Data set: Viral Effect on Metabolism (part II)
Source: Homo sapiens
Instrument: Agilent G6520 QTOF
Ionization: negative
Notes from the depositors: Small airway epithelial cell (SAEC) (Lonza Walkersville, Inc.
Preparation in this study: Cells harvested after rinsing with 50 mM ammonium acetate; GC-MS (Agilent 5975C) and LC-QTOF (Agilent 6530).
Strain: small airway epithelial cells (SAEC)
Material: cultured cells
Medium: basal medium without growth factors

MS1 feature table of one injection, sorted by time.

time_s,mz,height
295,275.105,1.7e3
295,416.264,9.1e2
296,956.972,1.6e3
296,882.995,1.3e3
296,969.002,1.3e3
297,984.993,1.8e3
297,325.184,1.8e3
297,183.007,1.6e3
297,311.172,1.5e3
297,941.004,1.5e3
297,307.010,1.2e3
297,211.134,1.2e3
297,257.047,1.2e3
297,339.198,1.1e3
297,336.326,9.1e2
297,1031.978,8.6e2
297,807.990,7.9e2
298,263.040,1.8e3
298,194.986,1.6e3
298,345.088,1.3e3
299,248.050,1.3e3
299,185.154,1.1e3
299,220.063,9.1e2
300,265.026,1.1e3
301,156.952,8.1e2
302,276.046,9.6e2
302,581.366,8.2e2
303,244.983,1.1e3
303,258.925,9.6e2
304,744.952,1.6e3
304,188.939,1.4e3
304,234.047,1.1e3
304,307.017,1.0e3
305,286.046,8.5e2
305,316.063,8.3e2
306,237.080,1.4e3
306,204.912,1.3e3
306,267.157,1.2e3
307,530.965,1.1e3
307,271.012,1.0e3
308,249.974,9.1e2
308,448.262,8.0e2
309,351.095,1.1e3
309,607.380,8.4e2
311,208.934,1.3e3
311,138.018,9.3e2
312,285.266,8.0e2
313,119.136,1.2e3
313,267.161,1.0e3
315,165.021,1.0e3
315,352.855,8.9e2
315,250.032,8.0e2
316,248.052,1.3e3
316,447.271,1.0e3
316,192.069,8.5e2
316,386.815,8.1e2
317,286.911,1.0e3
318,581.367,8.8e2
320,237.083,1.7e3
320,192.903,9.3e2
321,255.029,1.7e3
321,311.167,1.2e3
321,297.154,8.3e2
322,262.075,1.0e3
322,334.143,9.0e2
323,414.252,1.0e3
323,365.109,8.8e2
323,263.100,8.7e2
325,265.028,1.1e3
325,341.033,8.2e2
326,220.064,1.0e3
327,132.936,1.2e3
328,287.102,9.3e2
328,289.073,8.1e2
329,344.984,1.3e3
329,257.046,1.0e3
330,156.952,9.6e2
331,433.292,1.2e3
333,292.984,9.2e2
334,262.071,1.2e3
336,291.101,1.1e3
336,414.249,9.7e2
337,119.976,1.3e3
337,210.921,9.6e2
338,215.036,1.7e3
338,480.969,1.3e3
338,344.988,1.1e3
338,388.815,9.8e2
339,286.104,1.8e3
339,881.024,1.3e3
340,135.971,1.7e3
340,194.905,1.3e3
340,220.068,1.1e3
340,116.998,1.1e3
340,156.951,1.1e3
340,341.028,1.0e3
341,174.956,1.3e3
341,334.143,8.6e2
342,194.057,1.2e3
342,291.100,1.1e3
